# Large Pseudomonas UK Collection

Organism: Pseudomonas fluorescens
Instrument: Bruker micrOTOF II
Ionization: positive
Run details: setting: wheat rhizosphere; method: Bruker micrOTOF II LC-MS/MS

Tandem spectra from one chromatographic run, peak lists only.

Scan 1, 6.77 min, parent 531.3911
strong (>30%): 264.2459 266.2619
medium (5-30%): 265.2513 267.2658 528.3679
weak (<5%): 268.2685 292.2743 345.1785 527.3707 529.3640

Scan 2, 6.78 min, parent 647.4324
strong (>30%): 423.1732 535.2943 536.2972
medium (5-30%): 644.4286 645.4072

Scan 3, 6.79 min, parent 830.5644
strong (>30%): 288.1365 658.3989 770.5254 828.5272
medium (5-30%): 316.1310 334.1448 553.3660 598.3729 710.4994 718.4177 768.5099 769.5067 771.5226 827.5387

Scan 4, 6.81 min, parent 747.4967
strong (>30%): 251.0693 269.0801 687.4506 744.5054 745.5057
medium (5-30%): 233.0584 463.2029 515.3036 572.3666 575.3273 576.3318 635.3492 684.4868 688.4591

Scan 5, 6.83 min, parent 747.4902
strong (>30%): 747.4991
medium (5-30%): 251.0792 269.0899 515.3245 575.3469 687.4763 688.4868 744.5332 745.5331
weak (<5%): 205.0726 233.0666 572.3770 627.4540 684.5081

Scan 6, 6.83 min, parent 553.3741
strong (>30%): 264.2572 292.2880 313.1681
medium (5-30%): 263.1858 265.2582 266.2732 314.1718 315.1657 550.6180 551.6281
weak (<5%): 293.2893

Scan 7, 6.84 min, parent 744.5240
strong (>30%): 744.5338
medium (5-30%): 233.0703 251.0795 269.0915 403.1943 460.2561 515.3297 572.3864 575.3506 627.4460 632.4017 684.5163 687.4804 742.5231

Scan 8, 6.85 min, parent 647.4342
strong (>30%): 647.4417
medium (5-30%): 423.1857 535.3163 587.4146
weak (<5%): 363.1670 475.2915 497.2732 536.3153 588.4300 589.4269 644.4519 645.4379

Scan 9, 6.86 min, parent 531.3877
strong (>30%): 264.2569 266.2718
medium (5-30%): 265.2592 267.2741
weak (<5%): 238.2404 268.2757 292.2887 528.3859 529.3811

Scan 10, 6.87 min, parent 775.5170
strong (>30%): 775.5254
medium (5-30%): 663.3981 664.4059
weak (<5%): 533.2558 551.2681 552.2703 645.3801

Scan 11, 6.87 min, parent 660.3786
strong (>30%): 313.1678 437.1959 477.3006 549.3259 550.3325 553.3858 657.4679 658.4840
medium (5-30%): 554.3755 656.4822

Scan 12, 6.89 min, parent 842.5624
strong (>30%): 272.1527 300.1492 318.1605 346.1544 347.1608 670.4279 671.4266 722.5369 730.4500 782.5546 783.5585
medium (5-30%): 254.1444 282.1353 364.1651

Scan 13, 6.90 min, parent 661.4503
strong (>30%): 437.2067 549.3342 601.4401 658.4974 659.4798
medium (5-30%): 225.0625 325.0742 377.1805 438.2111 489.3077 490.3119 546.3677 547.3691 550.3344

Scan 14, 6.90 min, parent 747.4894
strong (>30%): 251.0792 744.5333 745.5344
medium (5-30%): 205.0744 252.0834 269.0908 460.2547 463.2209 572.3844 632.4034 684.5171 687.4796 688.4832 745.9503

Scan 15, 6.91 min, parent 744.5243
strong (>30%): 251.0785
medium (5-30%): 233.0687 269.0917 458.2242 460.2470 463.2190 572.3933 575.3474 630.3898 632.4080 633.4230 684.5053 687.4780 742.5222

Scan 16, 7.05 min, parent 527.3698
strong (>30%): 264.2583 266.2735
medium (5-30%): 265.2600 292.2874
weak (<5%): 267.2755 525.2886

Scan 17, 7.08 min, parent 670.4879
strong (>30%): 446.2447 558.3744
medium (5-30%): 316.1039 334.1182 428.2332 447.2464 559.3736

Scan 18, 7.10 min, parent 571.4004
strong (>30%): 304.2875 463.2939 569.3429

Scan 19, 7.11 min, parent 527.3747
strong (>30%): 264.2582 266.2737 527.3815
medium (5-30%): 265.2600 267.2780
weak (<5%): 238.2414 292.2969 525.2863

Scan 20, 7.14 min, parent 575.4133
strong (>30%): 463.2978 464.2995
medium (5-30%): 351.1744 571.4149 572.4162 573.4393

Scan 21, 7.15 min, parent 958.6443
strong (>30%): 285.1114 303.1104 311.2844 349.1263 406.1760 898.6406 956.6608
medium (5-30%): 313.1041 331.1108 849.6042

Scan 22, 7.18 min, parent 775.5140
strong (>30%): 477.2121 551.2816 607.3472 663.4122 664.4166 665.4219 719.4628

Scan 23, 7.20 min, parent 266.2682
strong (>30%): 264.2602

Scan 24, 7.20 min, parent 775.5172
strong (>30%): 663.4058
medium (5-30%): 267.0781 285.0932 551.2734 664.4106

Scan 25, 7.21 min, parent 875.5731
strong (>30%): 323.1042 872.6266 873.6285
medium (5-30%): 259.0879 277.0969 290.1607 305.0930 700.4800 703.4455 704.4514 812.6061 815.5616 816.5783 871.6066

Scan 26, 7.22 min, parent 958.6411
strong (>30%): 311.2856 849.6037 850.6167 956.6483
medium (5-30%): 285.0966 303.1157 349.1216 406.1816 851.6155

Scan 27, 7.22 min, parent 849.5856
strong (>30%): 845.6171 847.5582 847.8917

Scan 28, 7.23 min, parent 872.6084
strong (>30%): 259.0860 287.0839 305.0958 323.1016 700.4804 812.6052 813.6075 815.5710 870.6102
medium (5-30%): 277.0991 334.1604 362.1522 760.4987 761.5192

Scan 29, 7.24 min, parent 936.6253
strong (>30%): 311.2825

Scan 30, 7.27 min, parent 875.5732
strong (>30%): 259.0871 277.0955 287.0810 323.1009 815.5630 872.6203 873.6238
medium (5-30%): 305.0894 643.4067 703.4334 755.5452 812.6018 816.5655 871.6073

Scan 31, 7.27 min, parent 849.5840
strong (>30%): 849.5956
medium (5-30%): 847.5506 847.8862 848.0286
weak (<5%): 845.6198

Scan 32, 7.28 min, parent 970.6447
strong (>30%): 326.1642 372.1638 400.1701 418.1735 798.5108 850.6325 910.6401 911.6464 914.6205 915.1295 967.6407 968.6518

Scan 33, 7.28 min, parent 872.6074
strong (>30%): 323.1001 872.6157
medium (5-30%): 259.0812 277.1009 287.0818 305.0883 362.1516 701.4860 755.5377 812.6002 813.5983 815.5544 870.5992 871.1061

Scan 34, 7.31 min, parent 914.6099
strong (>30%): 914.6227
medium (5-30%): 311.2854 912.5950

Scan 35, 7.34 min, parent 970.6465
strong (>30%): 308.1552 326.1698 354.1618 400.1765 418.1919 798.5267 910.6573 915.1498 915.6422 967.6680

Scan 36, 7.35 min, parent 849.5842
strong (>30%): 847.5844 847.8914
medium (5-30%): 846.5344 848.0433

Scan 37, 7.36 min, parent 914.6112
strong (>30%): 311.2879 911.6076 912.6260

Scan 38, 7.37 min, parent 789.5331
strong (>30%): 279.0790 505.2762 617.4069 677.4305 729.5383 730.5390 786.5961 787.5986
medium (5-30%): 235.0873 280.0798 297.0869 618.4079 674.4663 678.4371

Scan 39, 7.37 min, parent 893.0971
strong (>30%): 311.2895 312.2872 786.6016 789.5623 889.6196 890.6237

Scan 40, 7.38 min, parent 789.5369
strong (>30%): 279.0779 297.0923 617.4052 618.4068 677.4314 729.5397 730.5369 786.5936 787.5997
medium (5-30%): 251.0819 261.0681 505.2784 674.4712 678.4341

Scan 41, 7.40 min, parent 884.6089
strong (>30%): 300.1471 374.1560 600.3537 712.4900 772.5102 824.6146 825.6233 880.6093 881.7036 882.5823 882.7192 882.9311
medium (5-30%): 328.1473 713.4915

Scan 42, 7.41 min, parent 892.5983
strong (>30%): 311.2842 312.2833 789.5572 889.5945 890.6235

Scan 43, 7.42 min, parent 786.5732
strong (>30%): 279.0802 297.0919 505.2745 617.4110 674.4676 677.4310 729.5369 784.5787
medium (5-30%): 235.0853 261.0698 280.0826 565.2974 672.4535 730.5428

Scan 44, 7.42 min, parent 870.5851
strong (>30%): 311.2871

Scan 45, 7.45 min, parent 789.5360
strong (>30%): 279.0775 280.0803 297.0885 505.2764 617.4044 618.4052 677.4273 729.5333 730.5353 786.5902 787.5933
medium (5-30%): 233.0722 261.0684 674.4609

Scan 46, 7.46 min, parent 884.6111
strong (>30%): 328.1477 374.1526 712.4792 713.4734 772.4918 824.6098 825.6063 881.6997 882.7146
medium (5-30%): 330.1654 600.3473 848.5892 880.6005

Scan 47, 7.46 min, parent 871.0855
strong (>30%): 311.2903 312.2854 867.6099 867.8986 868.2184

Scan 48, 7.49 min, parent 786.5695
strong (>30%): 279.0768 297.0882 505.2704 617.4019 729.5323 786.5789
medium (5-30%): 207.0858 233.0753 261.0677 562.3409 674.4522 677.4258 783.5350 784.5599

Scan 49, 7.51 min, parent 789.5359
strong (>30%): 233.0724 279.0802 297.0903 617.4066
medium (5-30%): 261.0709 280.0843 298.1001 505.2783 677.4332 678.4521 729.5411 730.5428 785.5732 786.0579

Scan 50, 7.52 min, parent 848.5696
strong (>30%): 311.2981

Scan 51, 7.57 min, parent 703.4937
strong (>30%): 479.2593 591.3924 592.3920
medium (5-30%): 461.2512 701.4893

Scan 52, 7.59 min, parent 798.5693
strong (>30%): 574.3395 587.4675 686.4680 687.4705 795.5551
medium (5-30%): 688.4774 794.5222 796.5565

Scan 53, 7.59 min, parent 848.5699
strong (>30%): 311.2861 845.5822

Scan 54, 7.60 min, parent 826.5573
strong (>30%): 311.2894 824.8635

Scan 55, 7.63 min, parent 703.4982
strong (>30%): 479.2602 591.3876 592.3932
medium (5-30%): 367.1342 461.2476 480.2632 535.3253 593.3953
weak (<5%): 349.1198 517.3124

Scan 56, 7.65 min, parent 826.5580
strong (>30%): 311.2870 789.5192 823.5448 823.8772 824.2089 824.5410

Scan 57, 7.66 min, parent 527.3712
strong (>30%): 264.2606 266.2752
medium (5-30%): 265.2635 267.2799 525.2877
weak (<5%): 292.2917

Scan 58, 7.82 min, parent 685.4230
strong (>30%): 537.4032

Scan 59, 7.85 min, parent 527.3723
strong (>30%): 264.2641 266.2777
medium (5-30%): 265.2705 267.2800 525.2937
weak (<5%): 292.2896

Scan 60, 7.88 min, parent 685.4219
strong (>30%): 685.4432

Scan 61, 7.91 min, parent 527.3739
strong (>30%): 264.2620 266.2777
medium (5-30%): 265.2666 267.2815 525.2891

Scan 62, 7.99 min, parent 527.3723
strong (>30%): 264.2616 266.2765
medium (5-30%): 265.2605 267.2793 292.2965 525.2971
weak (<5%): 238.2432

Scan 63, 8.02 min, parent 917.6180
strong (>30%): 333.0946 351.1076 745.5056 857.6341 858.6338 914.6696 915.1516 915.6888
medium (5-30%): 305.0981 343.9791 633.3677 805.5355 915.9660

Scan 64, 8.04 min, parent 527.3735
strong (>30%): 264.2649 266.2795
medium (5-30%): 265.2696 267.2850 292.3004 525.2986

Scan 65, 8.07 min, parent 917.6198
strong (>30%): 305.0905 351.1011 745.4926 805.5249 857.6259 858.6270 914.6680 915.1414 915.6711
medium (5-30%): 333.0875 633.3600 746.5032 913.6501

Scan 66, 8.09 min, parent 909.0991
strong (>30%): 906.2725 906.5983 906.9481

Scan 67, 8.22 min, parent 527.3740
strong (>30%): 264.2606 266.2758
medium (5-30%): 265.2634 267.2768 292.2909 525.2939
weak (<5%): 238.2431

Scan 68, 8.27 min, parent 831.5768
strong (>30%): 607.3486 719.4756 720.4796 827.5752 829.1931
medium (5-30%): 590.3455 828.8440

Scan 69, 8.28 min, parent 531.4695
strong (>30%): 264.2611 266.2751
medium (5-30%): 265.2623 267.2800
weak (<5%): 238.2442 268.2835 292.2912 527.3883 528.3937

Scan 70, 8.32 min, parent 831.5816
strong (>30%): 719.4763 720.4835
medium (5-30%): 607.3505 721.4880 829.8779

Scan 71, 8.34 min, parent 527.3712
strong (>30%): 264.2602 266.2763
medium (5-30%): 238.2479 265.2636 267.2764 525.2863

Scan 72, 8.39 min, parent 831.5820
strong (>30%): 719.4799 720.4771
medium (5-30%): 607.3490 608.3541 615.4925 829.1891

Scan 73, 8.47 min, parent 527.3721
strong (>30%): 264.2630 266.2775
medium (5-30%): 265.2657 267.2821 525.2975
weak (<5%): 292.2936

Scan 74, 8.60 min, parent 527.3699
strong (>30%): 264.2596 266.2748
medium (5-30%): 265.2635 267.2781 292.2985 525.2827

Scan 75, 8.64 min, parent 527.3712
strong (>30%): 264.2624 266.2769
medium (5-30%): 265.2643 267.2812 292.2924 525.2953
weak (<5%): 238.2468

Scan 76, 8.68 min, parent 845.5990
strong (>30%): 279.0782 297.0920 561.3426 673.4742 674.4780 730.5366 733.4988 734.4992 785.6041 786.6096 842.6628 843.6635
medium (5-30%): 235.0859 621.3608

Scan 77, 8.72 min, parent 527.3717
strong (>30%): 264.2643 266.2765
medium (5-30%): 265.2654 267.2816 292.2920 525.2889

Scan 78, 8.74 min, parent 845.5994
strong (>30%): 279.0792 297.0917 561.3422 621.3683 673.4748 674.4794 733.4977 734.5083 785.6063 786.6038 842.6625 843.6656
medium (5-30%): 261.0710 280.0879

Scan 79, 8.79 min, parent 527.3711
strong (>30%): 264.2636 266.2776
medium (5-30%): 265.2680 292.2960 525.2975
weak (<5%): 267.2776

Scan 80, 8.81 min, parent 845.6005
strong (>30%): 261.0729 279.0871 280.0924 297.0994 561.3563 673.4855 674.4947 733.5131 734.5258 785.6231 786.6267 842.6705 843.6799
medium (5-30%): 233.0795

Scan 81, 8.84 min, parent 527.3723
strong (>30%): 264.2686 266.2839
medium (5-30%): 265.2713 267.2875 292.3020 525.2997

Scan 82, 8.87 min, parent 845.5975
strong (>30%): 279.0866 297.1013 561.3555 673.4904 674.4938 785.6179
medium (5-30%): 233.0792 251.0967 261.0741 280.0873 733.5116 734.5142 786.6239 787.6406

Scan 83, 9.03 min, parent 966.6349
strong (>30%): 311.2888 833.6211

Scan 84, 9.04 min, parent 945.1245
strong (>30%): 833.6182 834.6270 835.6355
medium (5-30%): 836.6314 941.7137 941.9891 942.6952

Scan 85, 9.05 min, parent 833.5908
strong (>30%): 833.6155
medium (5-30%): 832.8924 833.2098

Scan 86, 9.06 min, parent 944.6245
strong (>30%): 833.6192 834.6204 835.6188 942.6651
medium (5-30%): 311.2869

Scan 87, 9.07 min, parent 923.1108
strong (>30%): 283.2582 311.2863 920.9258 921.2703

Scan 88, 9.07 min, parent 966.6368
strong (>30%): 311.2893 833.6041

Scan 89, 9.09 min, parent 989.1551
strong (>30%): 922.6381 985.6804

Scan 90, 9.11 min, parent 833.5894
strong (>30%): 833.6068
medium (5-30%): 833.2037
weak (<5%): 832.8751

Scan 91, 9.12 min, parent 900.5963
strong (>30%): 311.2848 833.6037 834.6101 897.2328 897.5900
medium (5-30%): 792.4929 898.6097
